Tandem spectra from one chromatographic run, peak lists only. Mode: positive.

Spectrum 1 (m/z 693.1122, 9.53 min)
<p m="123.038" h="4"/>
<p m="137.054" h="3"/>
<p m="158.960" h="2"/>
<p m="195.098" h="2"/>
<p m="197.074" h="2"/>
<p m="209.072" h="3"/>
<p m="226.946" h="4"/>
<p m="691.445" h="2"/>
<p m="691.480" h="2"/>
<p m="693.113" h="100"/>

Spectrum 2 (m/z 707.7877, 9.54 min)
<p m="123.039" h="4"/>
<p m="137.054" h="3"/>
<p m="181.079" h="3"/>
<p m="200.947" h="5"/>
<p m="226.946" h="2"/>
<p m="237.104" h="4"/>
<p m="255.115" h="2"/>
<p m="663.435" h="3"/>
<p m="705.486" h="3"/>
<p m="707.788" h="100"/>

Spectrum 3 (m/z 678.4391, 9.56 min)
<p m="123.039" h="4"/>
<p m="193.078" h="2"/>
<p m="195.097" h="3"/>
<p m="197.075" h="2"/>
<p m="200.948" h="12"/>
<p m="336.921" h="3"/>
<p m="675.421" h="4"/>
<p m="675.674" h="7"/>
<p m="675.925" h="5"/>
<p m="678.440" h="100"/>

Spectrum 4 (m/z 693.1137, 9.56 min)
<p m="137.052" h="2"/>
<p m="181.080" h="2"/>
<p m="193.081" h="2"/>
<p m="209.072" h="2"/>
<p m="226.946" h="4"/>
<p m="237.106" h="2"/>
<p m="255.114" h="2"/>
<p m="675.419" h="2"/>
<p m="691.419" h="3"/>
<p m="693.115" h="100"/>

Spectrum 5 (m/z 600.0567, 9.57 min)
<p m="123.039" h="13"/>
<p m="137.054" h="6"/>
<p m="179.064" h="4"/>
<p m="181.079" h="5"/>
<p m="197.069" h="4"/>
<p m="209.072" h="6"/>
<p m="211.087" h="4"/>
<p m="235.125" h="4"/>
<p m="597.306" h="7"/>
<p m="600.056" h="100"/>

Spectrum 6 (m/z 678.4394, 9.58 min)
<p m="123.038" h="4"/>
<p m="200.946" h="11"/>
<p m="226.947" h="3"/>
<p m="336.921" h="3"/>
<p m="675.420" h="4"/>
<p m="675.506" h="3"/>
<p m="675.674" h="3"/>
<p m="675.919" h="3"/>
<p m="676.521" h="2"/>
<p m="678.438" h="100"/>

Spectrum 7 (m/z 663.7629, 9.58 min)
<p m="123.038" h="6"/>
<p m="137.055" h="2"/>
<p m="181.078" h="3"/>
<p m="197.071" h="2"/>
<p m="200.949" h="3"/>
<p m="226.946" h="3"/>
<p m="237.105" h="3"/>
<p m="255.115" h="3"/>
<p m="320.857" h="3"/>
<p m="663.764" h="100"/>

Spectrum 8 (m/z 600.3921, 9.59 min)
<p m="123.038" h="12"/>
<p m="137.054" h="8"/>
<p m="181.080" h="8"/>
<p m="195.094" h="9"/>
<p m="197.075" h="12"/>
<p m="200.948" h="18"/>
<p m="211.091" h="9"/>
<p m="237.105" h="10"/>
<p m="251.120" h="8"/>
<p m="600.391" h="100"/>

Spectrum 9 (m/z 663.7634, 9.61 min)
<p m="123.040" h="4"/>
<p m="137.055" h="2"/>
<p m="181.078" h="3"/>
<p m="193.078" h="2"/>
<p m="200.946" h="2"/>
<p m="237.104" h="2"/>
<p m="252.871" h="2"/>
<p m="320.855" h="1"/>
<p m="661.502" h="2"/>
<p m="663.762" h="100"/>

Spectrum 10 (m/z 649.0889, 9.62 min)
<p m="123.038" h="4"/>
<p m="137.052" h="2"/>
<p m="197.073" h="3"/>
<p m="211.087" h="2"/>
<p m="237.104" h="2"/>
<p m="255.119" h="2"/>
<p m="295.146" h="2"/>
<p m="341.154" h="2"/>
<p m="647.364" h="2"/>
<p m="649.089" h="100"/>

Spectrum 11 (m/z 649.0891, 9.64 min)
<p m="123.039" h="3"/>
<p m="137.056" h="2"/>
<p m="181.078" h="2"/>
<p m="197.074" h="1"/>
<p m="329.151" h="2"/>
<p m="631.900" h="1"/>
<p m="645.505" h="1"/>
<p m="647.434" h="3"/>
<p m="647.528" h="2"/>
<p m="649.088" h="100"/>

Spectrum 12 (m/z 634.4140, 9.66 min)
<p m="123.039" h="4"/>
<p m="137.054" h="3"/>
<p m="226.945" h="3"/>
<p m="255.112" h="4"/>
<p m="329.152" h="3"/>
<p m="631.394" h="9"/>
<p m="631.648" h="14"/>
<p m="631.899" h="9"/>
<p m="632.152" h="5"/>
<p m="634.413" h="100"/>

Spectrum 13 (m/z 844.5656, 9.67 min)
<p m="123.039" h="1"/>
<p m="200.946" h="1"/>
<p m="211.091" h="1"/>
<p m="819.522" h="3"/>
<p m="819.856" h="3"/>
<p m="820.191" h="2"/>
<p m="820.535" h="2"/>
<p m="820.862" h="1"/>
<p m="843.029" h="1"/>
<p m="844.566" h="100"/>

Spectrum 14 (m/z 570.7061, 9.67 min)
<p m="123.039" h="10"/>
<p m="137.053" h="9"/>
<p m="181.080" h="6"/>
<p m="195.094" h="5"/>
<p m="197.074" h="6"/>
<p m="209.074" h="5"/>
<p m="237.105" h="4"/>
<p m="255.116" h="5"/>
<p m="329.153" h="4"/>
<p m="570.704" h="100"/>

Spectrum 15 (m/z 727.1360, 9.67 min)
<p m="123.037" h="3"/>
<p m="197.072" h="2"/>
<p m="211.091" h="1"/>
<p m="221.110" h="2"/>
<p m="295.145" h="2"/>
<p m="311.142" h="2"/>
<p m="369.184" h="2"/>
<p m="685.417" h="2"/>
<p m="725.492" h="2"/>
<p m="727.136" h="100"/>

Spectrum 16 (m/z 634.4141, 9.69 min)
<p m="123.039" h="3"/>
<p m="158.960" h="3"/>
<p m="181.080" h="2"/>
<p m="226.946" h="5"/>
<p m="294.857" h="2"/>
<p m="329.153" h="3"/>
<p m="631.392" h="6"/>
<p m="631.648" h="6"/>
<p m="631.899" h="6"/>
<p m="634.413" h="100"/>

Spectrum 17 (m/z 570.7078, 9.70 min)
<p m="123.039" h="22"/>
<p m="137.054" h="7"/>
<p m="179.064" h="7"/>
<p m="181.080" h="10"/>
<p m="195.095" h="10"/>
<p m="197.076" h="7"/>
<p m="200.949" h="11"/>
<p m="209.075" h="8"/>
<p m="253.135" h="6"/>
<p m="570.706" h="100"/>

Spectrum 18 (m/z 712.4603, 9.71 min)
<p m="123.039" h="3"/>
<p m="181.079" h="2"/>
<p m="193.080" h="2"/>
<p m="195.093" h="2"/>
<p m="197.073" h="2"/>
<p m="200.947" h="2"/>
<p m="221.110" h="1"/>
<p m="223.090" h="2"/>
<p m="255.115" h="2"/>
<p m="712.460" h="100"/>

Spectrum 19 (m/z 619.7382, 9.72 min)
<p m="123.038" h="3"/>
<p m="137.053" h="3"/>
<p m="393.961" h="5"/>
<p m="415.964" h="4"/>
<p m="455.977" h="4"/>
<p m="475.987" h="5"/>
<p m="477.981" h="8"/>
<p m="539.994" h="27"/>
<p m="558.005" h="8"/>
<p m="619.737" h="100"/>

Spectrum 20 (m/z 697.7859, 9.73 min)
<p m="123.040" h="3"/>
<p m="181.080" h="2"/>
<p m="193.078" h="1"/>
<p m="197.075" h="2"/>
<p m="226.946" h="4"/>
<p m="237.106" h="2"/>
<p m="329.149" h="2"/>
<p m="678.924" h="1"/>
<p m="679.179" h="3"/>
<p m="697.786" h="100"/>

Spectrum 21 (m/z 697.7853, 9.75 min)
<p m="123.039" h="3"/>
<p m="137.054" h="1"/>
<p m="181.079" h="2"/>
<p m="193.078" h="2"/>
<p m="195.096" h="2"/>
<p m="226.947" h="3"/>
<p m="237.106" h="2"/>
<p m="679.171" h="2"/>
<p m="679.434" h="2"/>
<p m="697.785" h="100"/>

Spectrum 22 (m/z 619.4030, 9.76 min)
<p m="123.038" h="5"/>
<p m="351.954" h="5"/>
<p m="393.960" h="7"/>
<p m="415.968" h="5"/>
<p m="455.978" h="5"/>
<p m="475.985" h="10"/>
<p m="477.980" h="16"/>
<p m="539.996" h="34"/>
<p m="558.009" h="13"/>
<p m="619.403" h="100"/>

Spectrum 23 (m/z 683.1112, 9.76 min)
<p m="123.039" h="3"/>
<p m="137.054" h="2"/>
<p m="195.093" h="1"/>
<p m="197.073" h="2"/>
<p m="311.142" h="3"/>
<p m="667.928" h="2"/>
<p m="668.170" h="3"/>
<p m="668.419" h="3"/>
<p m="679.435" h="3"/>
<p m="683.109" h="100"/>

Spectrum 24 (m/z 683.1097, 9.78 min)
<p m="123.039" h="2"/>
<p m="137.056" h="1"/>
<p m="195.094" h="1"/>
<p m="197.073" h="1"/>
<p m="237.107" h="2"/>
<p m="253.103" h="1"/>
<p m="667.918" h="2"/>
<p m="668.168" h="2"/>
<p m="668.672" h="1"/>
<p m="683.109" h="100"/>

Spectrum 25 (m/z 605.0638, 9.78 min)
<p m="123.039" h="5"/>
<p m="197.072" h="3"/>
<p m="200.948" h="12"/>
<p m="543.465" h="5"/>
<p m="557.492" h="4"/>
<p m="602.471" h="3"/>
<p m="603.290" h="3"/>
<p m="603.420" h="3"/>
<p m="603.491" h="5"/>
<p m="605.062" h="100"/>

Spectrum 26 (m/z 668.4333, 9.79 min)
<p m="123.038" h="3"/>
<p m="137.054" h="2"/>
<p m="158.960" h="2"/>
<p m="181.080" h="2"/>
<p m="193.079" h="2"/>
<p m="223.091" h="2"/>
<p m="226.947" h="2"/>
<p m="255.116" h="2"/>
<p m="295.146" h="2"/>
<p m="668.434" h="100"/>

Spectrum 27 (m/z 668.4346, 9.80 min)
<p m="123.039" h="4"/>
<p m="181.081" h="2"/>
<p m="195.093" h="1"/>
<p m="200.946" h="2"/>
<p m="209.073" h="2"/>
<p m="226.946" h="3"/>
<p m="237.104" h="2"/>
<p m="295.146" h="2"/>
<p m="311.141" h="1"/>
<p m="668.434" h="100"/>

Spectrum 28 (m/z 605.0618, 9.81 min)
<p m="123.039" h="6"/>
<p m="137.056" h="3"/>
<p m="181.079" h="5"/>
<p m="193.079" h="4"/>
<p m="197.075" h="4"/>
<p m="200.947" h="13"/>
<p m="557.486" h="3"/>
<p m="603.420" h="4"/>
<p m="603.483" h="8"/>
<p m="605.062" h="100"/>

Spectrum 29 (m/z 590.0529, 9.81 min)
<p m="123.038" h="3"/>
<p m="181.079" h="4"/>
<p m="197.074" h="4"/>
<p m="237.106" h="3"/>
<p m="252.869" h="3"/>
<p m="529.448" h="4"/>
<p m="587.537" h="88"/>
<p m="587.615" h="3"/>
<p m="588.540" h="43"/>
<p m="590.052" h="100"/>

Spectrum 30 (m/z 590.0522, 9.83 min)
<p m="123.038" h="7"/>
<p m="197.074" h="3"/>
<p m="237.105" h="3"/>
<p m="252.872" h="3"/>
<p m="320.858" h="3"/>
<p m="529.448" h="3"/>
<p m="587.400" h="3"/>
<p m="587.537" h="78"/>
<p m="588.540" h="35"/>
<p m="590.053" h="100"/>

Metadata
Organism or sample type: Mus musculus
Instrument: maXis
Study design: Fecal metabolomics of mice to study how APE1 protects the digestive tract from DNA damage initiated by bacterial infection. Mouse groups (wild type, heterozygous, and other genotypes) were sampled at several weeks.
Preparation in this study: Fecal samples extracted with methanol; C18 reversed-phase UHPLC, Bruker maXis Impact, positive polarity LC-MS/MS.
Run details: method: C18 RP-UHPLC, positive mode, maXis Impact; extract: methanol; material: feces
Study: SEED Mouse Fecal
